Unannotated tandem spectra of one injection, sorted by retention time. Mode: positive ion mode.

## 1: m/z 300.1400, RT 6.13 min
93.0151 | 6
97.0146 | 3
102.1059 | 3
113.8475 | 6
127.0439 | 1
128.9094 | 5
136.1035 | 2
136.9636 | 3
142.1126 | 3
152.9781 | 3
166.0066 | 2
167.0951 | 4
167.9988 | 6
183.0174 | 2
186.1739 | 4
186.8388 | 4
193.9392 | 2
198.1572 | 2
199.0114 | 7
203.0752 | 5
205.1331 | 4
210.1886 | 4
225.2739 | 2
226.0222 | 3
230.1840 | 3
240.1254 | 14
243.1020 | 6
246.1133 | 10
254.2628 | 26
255.9850 | 2
257.1401 | 7
258.8015 | 19
264.1866 | 4
282.1220 | 62
283.1185 | 100
283.9938 | 16

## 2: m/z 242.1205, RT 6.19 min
73.0772 | 1
83.0228 | 1
95.0996 | 2
98.0043 | 4
110.1192 | 5
114.0139 | 5
122.1370 | 2
125.0153 | 2
128.0674 | 5
140.1029 | 1
141.9280 | 4
149.1888 | 2
153.1823 | 5
154.1062 | 7
156.0556 | 2
161.1930 | 3
164.0935 | 3
168.1364 | 9
180.9975 | 2
182.0965 | 25
183.0461 | 6
188.0211 | 4
192.1584 | 1
198.0363 | 5
199.8786 | 26
205.2208 | 11
209.1616 | 2
209.9913 | 4
211.1653 | 3
212.9076 | 5
213.7913 | 9
224.1500 | 100
225.1046 | 64

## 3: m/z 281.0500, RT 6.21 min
82.0553 | 2
109.0279 | 8
123.0445 | 9
126.9534 | 2
132.9432 | 3
136.8935 | 3
139.1451 | 4
149.0173 | 8
149.9577 | 12
150.9653 | 13
157.1245 | 4
167.1465 | 3
177.0628 | 3
179.0125 | 8
181.2195 | 5
192.9859 | 7
203.1321 | 7
205.0405 | 26
206.1387 | 38
206.9998 | 58
217.1636 | 9
219.2375 | 4
220.9517 | 15
222.1424 | 4
223.0341 | 8
235.0346 | 15
237.0866 | 8
239.1946 | 4
245.0782 | 34
253.1652 | 8
262.1276 | 3
263.1297 | 100
264.2451 | 7
265.0154 | 30
266.9561 | 33
269.0737 | 7

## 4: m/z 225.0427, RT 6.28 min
100.8644 | 2
101.0777 | 2
176.8409 | 2
194.9806 | 2
207.0330 | 3
209.0289 | 100
211.0079 | 18
213.7823 | 2

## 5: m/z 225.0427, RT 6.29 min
165.1219 | 2
207.2209 | 5
208.0084 | 3
209.1280 | 100
211.0117 | 13

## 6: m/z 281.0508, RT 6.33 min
151.0876 | 4
151.9804 | 12
206.0628 | 77
207.1910 | 100
221.2051 | 26
223.1327 | 19
235.2675 | 16
237.0422 | 13
245.1195 | 38
253.2040 | 4
263.2846 | 94
264.1566 | 6
265.1603 | 42
267.1598 | 53

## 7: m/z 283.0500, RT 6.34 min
89.0556 | 10
97.0868 | 9
107.0081 | 3
109.0884 | 8
121.9132 | 7
125.0675 | 11
133.1220 | 15
134.0865 | 2
135.0923 | 7
155.1536 | 2
156.9977 | 4
158.9221 | 2
165.0326 | 3
169.1131 | 5
177.1065 | 18
179.0169 | 2
193.1383 | 2
204.2001 | 8
209.0292 | 6
223.2079 | 7
226.1567 | 6
237.1299 | 4
240.9378 | 7
246.9777 | 4
252.1808 | 4
265.1352 | 100
266.1860 | 13
267.0093 | 30
267.9740 | 19
268.9330 | 27
269.8478 | 8

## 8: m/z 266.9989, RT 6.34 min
129.0730 | 49
145.1047 | 37
183.0917 | 100
248.9774 | 29
249.9878 | 20
250.9657 | 42
250.9982 | 25

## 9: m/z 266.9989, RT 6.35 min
59.0854 | 2
99.0408 | 17
107.0965 | 2
109.1218 | 3
121.8608 | 2
122.9207 | 24
124.9860 | 2
127.0562 | 4
129.0413 | 18
135.1155 | 2
137.1119 | 10
138.9014 | 7
149.1359 | 3
151.9198 | 2
155.0114 | 3
167.1275 | 8
169.0470 | 31
173.1961 | 4
174.1683 | 2
176.1493 | 41
179.0703 | 4
193.0585 | 6
194.0916 | 3
203.1447 | 11
205.9695 | 13
207.0961 | 15
208.2314 | 4
209.2610 | 8
211.1519 | 20
223.9644 | 9
225.0773 | 18
231.0856 | 28
248.2018 | 7
249.3094 | 100
251.1552 | 9
253.0063 | 3

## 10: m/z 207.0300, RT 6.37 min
165.1138 | 4
190.9995 | 1
192.9801 | 8
207.0323 | 100

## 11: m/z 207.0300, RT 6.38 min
95.0599 | 3
125.1232 | 2
147.0100 | 1
150.1038 | 1
161.1288 | 2
165.0924 | 12
165.9083 | 2
177.9579 | 1
188.9950 | 5
189.9495 | 2
192.9277 | 100
195.0799 | 1
196.1624 | 4
203.9664 | 2

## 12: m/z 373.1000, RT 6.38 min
95.0816 | 1
121.8355 | 1
149.0448 | 4
151.0418 | 1
154.1761 | 1
158.8357 | 1
251.9685 | 1
255.8518 | 1
266.9993 | 9
268.0002 | 5
268.9958 | 45
270.9758 | 3
281.0476 | 2
283.0485 | 8
285.0097 | 22
286.0099 | 13
287.0068 | 75
301.0584 | 5
341.0355 | 4
346.2395 | 1
357.0675 | 100

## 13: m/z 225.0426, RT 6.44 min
180.9513 | 3
188.0569 | 2
193.9775 | 3
207.0292 | 4
209.0291 | 100
211.0083 | 18

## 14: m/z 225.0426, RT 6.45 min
189.0457 | 1
207.0381 | 3
208.9484 | 100
210.9631 | 15

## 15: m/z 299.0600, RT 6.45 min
93.1047 | 5
96.0016 | 7
108.0949 | 6
174.1353 | 7
176.9762 | 10
226.8655 | 7
245.7878 | 6
248.9828 | 16
262.0550 | 6
265.0092 | 9
283.0482 | 100
286.0545 | 6
286.8665 | 7

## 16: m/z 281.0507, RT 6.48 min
97.1172 | 30
149.9106 | 35
151.1904 | 10
191.0754 | 29
207.0390 | 62
209.1311 | 12
217.9775 | 39
223.1840 | 42
238.8602 | 11
262.9145 | 81
264.9916 | 59
267.1050 | 100
267.9739 | 28

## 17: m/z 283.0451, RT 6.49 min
80.9610 | 6
95.0076 | 12
108.9693 | 5
116.0786 | 23
122.0407 | 5
123.0475 | 13
133.1012 | 3
138.9909 | 7
151.1804 | 8
152.8208 | 4
155.0753 | 7
209.0208 | 9
217.1958 | 5
219.1659 | 6
221.8676 | 13
223.2451 | 12
224.9929 | 10
233.1438 | 4
240.1448 | 5
265.1486 | 100
266.9312 | 74
267.9609 | 13
268.9784 | 21

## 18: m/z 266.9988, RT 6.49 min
112.1115 | 21
121.1029 | 20
129.0735 | 42
145.1041 | 29
183.0911 | 100
192.9762 | 26
207.0280 | 22
227.9279 | 26
236.9656 | 22
248.9807 | 24
250.9720 | 51

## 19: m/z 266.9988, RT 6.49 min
70.0601 | 2
99.0448 | 7
102.0328 | 9
120.0958 | 6
121.0468 | 3
123.0124 | 21
127.1455 | 11
129.1247 | 38
130.1179 | 22
139.1130 | 20
143.1508 | 3
145.1300 | 7
146.8698 | 10
159.1521 | 10
169.1515 | 15
171.1903 | 11
174.1677 | 7
176.0484 | 53
176.8680 | 15
188.8257 | 4
193.0437 | 3
205.7773 | 6
207.1888 | 29
208.1689 | 14
209.2363 | 42
211.2089 | 43
221.2146 | 9
231.1541 | 23
235.1267 | 20
239.1939 | 3
249.2701 | 100

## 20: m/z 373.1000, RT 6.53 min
115.8582 | 5
161.1258 | 5
190.9836 | 5
266.9972 | 12
267.9976 | 9
268.9964 | 39
283.0496 | 8
285.0098 | 26
286.0101 | 9
287.0068 | 80
305.3139 | 5
324.2516 | 5
347.3640 | 5
357.0678 | 100

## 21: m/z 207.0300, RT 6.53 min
165.1136 | 30
166.0970 | 5
166.8605 | 2
192.9799 | 11
207.0324 | 100

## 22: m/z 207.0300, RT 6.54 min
65.0042 | 6
81.0973 | 3
101.1342 | 2
109.1167 | 3
118.0084 | 2
123.1564 | 3
123.9558 | 14
147.9410 | 3
148.9904 | 8
161.1903 | 6
163.1692 | 3
165.0666 | 52
166.0670 | 7
178.9873 | 8
189.0998 | 58
190.0064 | 10
192.8645 | 100
196.9564 | 2

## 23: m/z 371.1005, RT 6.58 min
116.9146 | 2
124.8878 | 1
149.0449 | 5
167.0544 | 2
172.0668 | 2
190.9975 | 2
266.9988 | 52
268.2627 | 5
268.9779 | 4
281.0509 | 11
285.0096 | 100
299.0622 | 5
307.8604 | 1
339.0389 | 4
355.0699 | 86

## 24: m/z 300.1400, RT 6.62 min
93.0177 | 9
110.0211 | 6
116.0883 | 4
124.0312 | 2
152.0441 | 2
168.0719 | 7
181.9721 | 5
199.1133 | 12
208.7906 | 1
227.2748 | 8
232.2667 | 6
239.2045 | 3
241.0789 | 8
245.8656 | 4
255.2993 | 8
264.1951 | 3
265.7063 | 24
281.1982 | 5
282.1122 | 48
283.2194 | 100
284.1395 | 88

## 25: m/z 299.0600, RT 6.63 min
127.0121 | 1
137.0790 | 1
139.1592 | 1
143.1387 | 3
149.0644 | 2
165.0716 | 2
178.9502 | 3
181.1562 | 3
183.1625 | 1
193.1714 | 2
196.8527 | 1
199.0889 | 4
203.2031 | 1
210.1040 | 2
211.2009 | 2
225.2574 | 3
237.1563 | 1
239.1602 | 5
242.8405 | 1
251.2609 | 1
253.2783 | 14
256.2969 | 2
257.3256 | 6
263.2420 | 2
264.0324 | 2
267.3026 | 1
271.2121 | 3
280.1065 | 1
281.3267 | 25
283.0999 | 100

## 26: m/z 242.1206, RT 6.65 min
72.0825 | 2
80.9646 | 3
98.8695 | 6
99.9051 | 1
106.9970 | 1
109.0797 | 2
112.0349 | 1
114.0256 | 1
122.9483 | 6
134.0979 | 3
137.1738 | 1
154.8305 | 2
156.1344 | 3
165.9577 | 3
167.1187 | 1
169.1558 | 7
170.9382 | 1
179.1706 | 2
181.0238 | 9
182.0129 | 51
183.1822 | 6
196.1046 | 4
196.9749 | 2
198.0099 | 3
200.2432 | 19
207.2245 | 7
212.1095 | 2
214.2185 | 16
223.0692 | 10
224.0306 | 100
225.0350 | 20

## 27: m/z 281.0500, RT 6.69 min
67.0622 | 3
104.9797 | 3
108.9924 | 3
111.0821 | 4
117.1187 | 3
123.1315 | 4
134.9952 | 3
137.1321 | 2
141.1180 | 4
146.9317 | 2
148.9640 | 6
150.0167 | 15
151.0727 | 12
153.0863 | 4
155.0103 | 4
165.1784 | 3
167.1364 | 3
169.2103 | 5
183.2218 | 5
187.1094 | 3
193.1614 | 4
194.1818 | 5
195.0927 | 4
205.1794 | 40
206.1696 | 30
207.0858 | 73
207.8327 | 3
209.1574 | 3
221.1708 | 17
227.0956 | 4
235.2755 | 16
239.1818 | 4
251.1984 | 6
252.8304 | 3
263.1539 | 100
267.0797 | 3

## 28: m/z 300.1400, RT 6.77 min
98.1359 | 5
100.8506 | 9
106.0729 | 5
125.0282 | 5
143.0152 | 6
145.0593 | 15
165.1672 | 3
169.0013 | 8
196.2104 | 4
200.0589 | 29
201.1652 | 11
225.1200 | 8
240.1688 | 28
240.8468 | 21
254.2316 | 19
258.0557 | 20
265.0151 | 5
268.1147 | 8
271.1762 | 5
281.2085 | 8
282.1830 | 100
283.1902 | 96
284.0750 | 91
285.7690 | 18
291.1004 | 10

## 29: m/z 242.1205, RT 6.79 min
81.0080 | 6
87.9368 | 8
95.1062 | 5
108.0924 | 2
112.0217 | 19
123.1597 | 5
128.1666 | 6
142.1354 | 6
143.1794 | 3
144.1218 | 4
146.0012 | 2
153.9698 | 9
156.1065 | 4
162.1711 | 3
169.1143 | 7
170.0995 | 3
172.1448 | 5
180.1188 | 2
181.1634 | 8
182.0710 | 100
183.0481 | 6
184.0974 | 13
196.0866 | 24
200.1721 | 30
201.2335 | 3
205.2477 | 9
214.1851 | 16
224.1276 | 99
225.2859 | 73

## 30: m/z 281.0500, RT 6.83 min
95.0345 | 3
108.9974 | 4
111.1197 | 4
121.1130 | 3
123.0848 | 10
137.0925 | 6
139.0113 | 3
149.0162 | 20
149.9966 | 8
151.0507 | 12
152.8744 | 10
167.0989 | 5
169.0905 | 3
178.9278 | 9
183.1195 | 4
189.0995 | 5
193.2149 | 7
195.0740 | 3
199.1251 | 3
205.2036 | 25
206.2227 | 48
207.0674 | 100
217.0581 | 7
220.2194 | 7
221.0908 | 10
221.7793 | 4
223.1061 | 4
225.1022 | 4
235.1055 | 20
237.0576 | 4
239.1037 | 4
245.2866 | 17
252.8554 | 5
262.2572 | 9
263.1809 | 95
264.2363 | 3

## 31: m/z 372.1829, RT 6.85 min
123.0609 | 1
129.1226 | 1
186.0502 | 2
187.0497 | 1
210.0172 | 1
221.2407 | 1
228.1936 | 2
255.8453 | 1
260.0901 | 3
269.1870 | 2
286.8714 | 1
288.0733 | 1
313.1706 | 2
314.2315 | 2
330.0240 | 4
337.1760 | 2
354.0898 | 7
355.1906 | 19
356.0140 | 100
356.8525 | 2

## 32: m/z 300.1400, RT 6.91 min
72.0850 | 13
84.0347 | 6
98.9314 | 8
109.9008 | 2
121.1321 | 4
151.8566 | 13
162.1837 | 3
168.0934 | 19
171.1822 | 9
183.0737 | 6
195.0070 | 3
197.8123 | 11
207.0138 | 6
209.0372 | 6
215.1259 | 25
217.1838 | 5
222.9282 | 5
225.2173 | 5
225.9663 | 5
236.1706 | 6
239.9917 | 28
241.0909 | 8
254.0325 | 22
256.0728 | 7
264.1723 | 3
266.1938 | 5
276.9824 | 7
282.0640 | 63
283.1335 | 100
284.0041 | 10
290.9025 | 2

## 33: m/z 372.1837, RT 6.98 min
122.9496 | 3
137.1079 | 2
158.8136 | 5
186.0323 | 4
187.2244 | 3
191.0749 | 2
195.0312 | 2
222.0806 | 2
236.0570 | 3
242.1893 | 2
247.3074 | 2
249.0937 | 3
254.2967 | 2
255.2223 | 3
259.1759 | 2
260.1776 | 3
284.9581 | 3
287.0414 | 2
297.2523 | 2
302.2344 | 2
308.9332 | 2
310.0981 | 4
312.0835 | 5
313.1156 | 3
314.2383 | 4
315.2649 | 2
329.2946 | 2
329.9758 | 6
336.9874 | 3
344.0789 | 2
353.3940 | 2
354.2767 | 10
355.1131 | 29
355.9986 | 100
356.8740 | 3
363.0598 | 2

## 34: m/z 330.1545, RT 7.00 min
124.0871 | 1
145.1044 | 8
165.1138 | 1
186.0582 | 12
207.1240 | 1
258.0981 | 1
268.2635 | 4
269.2666 | 1
330.1557 | 100

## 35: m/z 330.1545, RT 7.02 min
108.0023 | 2
109.0219 | 3
120.9745 | 4
123.0518 | 3
124.0162 | 2
131.0734 | 2
137.0417 | 4
138.0839 | 6
139.0591 | 3
145.0252 | 4
165.1617 | 6
169.1287 | 4
186.1106 | 21
187.0217 | 3
207.1052 | 100
208.1569 | 3
227.2031 | 5
238.1417 | 3
239.1364 | 4
245.0458 | 5
248.0669 | 4
253.0861 | 3
253.9587 | 6
255.2254 | 4
256.2750 | 3
258.2645 | 3
268.2211 | 76
270.2411 | 9
271.1275 | 4
272.1760 | 19
277.2639 | 3
286.1740 | 2
295.0735 | 18
312.1748 | 26
313.1654 | 21
322.0979 | 3

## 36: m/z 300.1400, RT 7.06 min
89.0173 | 9
93.0081 | 4
98.0657 | 3
106.1133 | 4
131.0108 | 19
151.8974 | 4
156.9973 | 11
158.1070 | 8
159.0371 | 8
162.0760 | 5
163.9256 | 3
165.0402 | 8
168.0957 | 27
180.0132 | 3
180.9648 | 5
183.0416 | 5
183.9306 | 10
188.0604 | 3
226.1301 | 28
240.2638 | 24
241.2108 | 9
242.2188 | 14
245.1046 | 6
265.2382 | 35
272.1780 | 13
283.2469 | 100

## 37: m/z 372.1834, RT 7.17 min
196.1025 | 1
206.9890 | 2
260.1467 | 3
262.1700 | 1
268.2093 | 1
269.2453 | 2
309.1206 | 1
312.0835 | 2
313.0818 | 2
326.3589 | 1
327.9172 | 1
329.3807 | 1
336.7198 | 1
354.1085 | 8
355.1398 | 10
355.9716 | 100

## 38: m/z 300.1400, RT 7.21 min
93.0959 | 2
111.0398 | 11
111.9980 | 4
113.0747 | 10
123.0870 | 4
152.1575 | 11
157.1859 | 10
158.1740 | 28
178.9950 | 3
195.1182 | 4
196.2429 | 21
199.2148 | 4
200.0956 | 8
209.1780 | 8
217.1792 | 2
240.0316 | 36
244.2121 | 12
245.0901 | 5
253.1737 | 2
254.0422 | 4
254.9817 | 3
264.8591 | 8
282.0819 | 100
283.1440 | 94

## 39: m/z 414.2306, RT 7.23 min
175.0362 | 6
191.9194 | 7
269.1163 | 5
270.2011 | 11
281.2344 | 8
301.0953 | 62
303.1223 | 7
310.2903 | 6
314.0821 | 8
325.1436 | 7
326.0554 | 8
326.9305 | 66
328.9801 | 44
335.2878 | 6
339.2648 | 9
342.0079 | 10
342.9601 | 14
343.9944 | 40
344.9787 | 31
350.9039 | 7
354.3699 | 16
355.1378 | 6
356.1392 | 15
357.0658 | 74
358.0923 | 8
361.9536 | 13
368.3414 | 6
373.9103 | 6
378.3660 | 8
379.2804 | 6
382.1650 | 11
395.3376 | 36
396.2550 | 47
397.1990 | 100
398.0870 | 9
405.7915 | 7

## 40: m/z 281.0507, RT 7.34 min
111.1298 | 55
113.1234 | 11
139.0721 | 8
147.0917 | 19
150.1424 | 17
150.9958 | 32
157.0753 | 26
171.0964 | 19
177.1755 | 15
183.0799 | 10
193.0966 | 23
206.0855 | 55
207.1126 | 76
211.1457 | 13
238.1628 | 19
245.2677 | 40
263.2107 | 100
266.9018 | 52
268.2768 | 24

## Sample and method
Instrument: LTQ Velos ETD
Run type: blank
Method: LC-MS/MS lipidomics positive mode
Title: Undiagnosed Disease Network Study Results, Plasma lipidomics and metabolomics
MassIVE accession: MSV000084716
